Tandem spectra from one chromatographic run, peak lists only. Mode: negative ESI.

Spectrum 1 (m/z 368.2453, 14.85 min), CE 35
strong (>30%): 75.028 141.833 155.995 199.045 224.076 283.033 296.097 322.821 324.091 358.008

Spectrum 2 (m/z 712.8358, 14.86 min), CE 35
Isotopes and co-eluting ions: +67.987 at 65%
strong (>30%): 174.956 304.914
medium (5-30%): 93.108 110.988 193.206 274.901 372.900 440.889

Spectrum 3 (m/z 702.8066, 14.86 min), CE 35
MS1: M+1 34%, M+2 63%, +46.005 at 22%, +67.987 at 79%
strong (>30%): 174.956 294.885 304.915
medium (5-30%): 94.981 157.980 164.927 275.112 386.208 430.862 500.001 547.666 596.758 615.644

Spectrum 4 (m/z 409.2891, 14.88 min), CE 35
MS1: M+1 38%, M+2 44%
strong (>30%): 76.042 163.964 231.884 287.936

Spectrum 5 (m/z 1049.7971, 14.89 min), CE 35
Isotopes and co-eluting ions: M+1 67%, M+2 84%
strong (>30%): 118.050 151.080 195.019 205.238 216.994 248.129 252.185 301.824 673.031 976.266

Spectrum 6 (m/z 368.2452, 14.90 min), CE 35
strong (>30%): 62.927 92.050 196.188 196.931 197.872 208.038 224.076 228.963 269.029 289.713 296.097 297.976 324.092 346.367

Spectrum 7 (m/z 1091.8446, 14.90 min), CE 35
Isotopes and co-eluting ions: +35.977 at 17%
strong (>30%): 114.010 116.110 139.151 149.971 166.043 181.116 216.096 644.848 957.190

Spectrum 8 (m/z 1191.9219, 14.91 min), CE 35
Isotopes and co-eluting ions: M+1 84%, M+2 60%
strong (>30%): 1013.821 1055.866
medium (5-30%): 152.863 182.200 240.964 373.294 553.993 704.433 735.758 749.737 997.793 1100.412

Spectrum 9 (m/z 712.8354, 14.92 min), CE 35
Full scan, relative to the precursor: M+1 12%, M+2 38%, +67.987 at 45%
strong (>30%): 174.956 304.915
medium (5-30%): 123.073 201.791 288.835 329.908 392.766 454.838 589.099 669.168

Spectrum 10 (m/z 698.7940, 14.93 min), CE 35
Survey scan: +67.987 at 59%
strong (>30%): 102.856 107.905 133.872 159.083 164.927 205.131 215.110 358.863 422.254

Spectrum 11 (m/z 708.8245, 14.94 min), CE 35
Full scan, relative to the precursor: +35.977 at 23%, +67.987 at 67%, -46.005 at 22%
strong (>30%): 115.960 164.927 174.956 186.926 212.989 232.915 246.185 273.743 275.077 292.152 314.112 340.218 368.890

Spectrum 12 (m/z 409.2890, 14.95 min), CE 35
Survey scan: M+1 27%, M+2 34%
strong (>30%): 88.041 89.912 180.167 211.830 269.227 311.874 372.961

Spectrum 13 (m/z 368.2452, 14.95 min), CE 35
strong (>30%): 102.104 122.994 213.965 224.076 324.092
medium (5-30%): 137.160

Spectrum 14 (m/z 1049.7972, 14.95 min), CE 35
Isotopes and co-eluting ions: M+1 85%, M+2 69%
strong (>30%): 101.037 101.048 106.964 123.088 128.032 151.925 175.157 181.894 191.828 457.963 559.267 674.230 718.204 809.817 837.944 1018.321

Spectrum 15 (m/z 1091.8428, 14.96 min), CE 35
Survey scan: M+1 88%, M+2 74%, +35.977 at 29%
strong (>30%): 104.851 116.087 119.986 166.085 308.099 321.940 329.350 390.353 435.011 829.350

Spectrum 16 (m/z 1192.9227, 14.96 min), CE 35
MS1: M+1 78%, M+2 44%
strong (>30%): 1014.822 1056.870
medium (5-30%): 127.912 168.909 219.889 223.078 264.187 332.109 427.069 481.549 550.990 726.758 998.788 1066.678 1163.668

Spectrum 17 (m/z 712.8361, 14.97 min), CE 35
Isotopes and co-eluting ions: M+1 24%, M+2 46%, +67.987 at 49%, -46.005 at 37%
strong (>30%): 174.956 304.915 372.901 440.889
medium (5-30%): 144.167 226.778 234.924 243.787 327.101 375.080 419.021 419.177 434.103 487.001 643.740

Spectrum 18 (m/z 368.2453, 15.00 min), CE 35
strong (>30%): 112.078 140.164 142.125 200.022 224.076 288.148 296.098 324.092

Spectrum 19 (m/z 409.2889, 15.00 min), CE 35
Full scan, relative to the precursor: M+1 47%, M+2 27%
strong (>30%): 96.134 118.146 125.975 154.856 285.745 297.769 298.363

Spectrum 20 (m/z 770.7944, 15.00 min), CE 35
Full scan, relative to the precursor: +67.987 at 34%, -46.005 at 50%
strong (>30%): 112.924 124.154 127.938 129.108 192.197 285.922 287.767 304.911 430.858
medium (5-30%): 89.009

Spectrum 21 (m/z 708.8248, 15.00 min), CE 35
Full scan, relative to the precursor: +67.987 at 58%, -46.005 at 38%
strong (>30%): 145.840 147.952 164.927 174.956 211.898 242.944 255.224 310.928 330.119 368.891 552.870 645.105 701.224

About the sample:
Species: Homo sapiens
Acquired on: Obitrap ID-X Tribrid
Sample: method: HILIC, negative ESI, metabolomics; clinical group: deceased body donor; material: tibial bone; time: 790 days post-mortem; decomposition stage: Skeletonised
Study: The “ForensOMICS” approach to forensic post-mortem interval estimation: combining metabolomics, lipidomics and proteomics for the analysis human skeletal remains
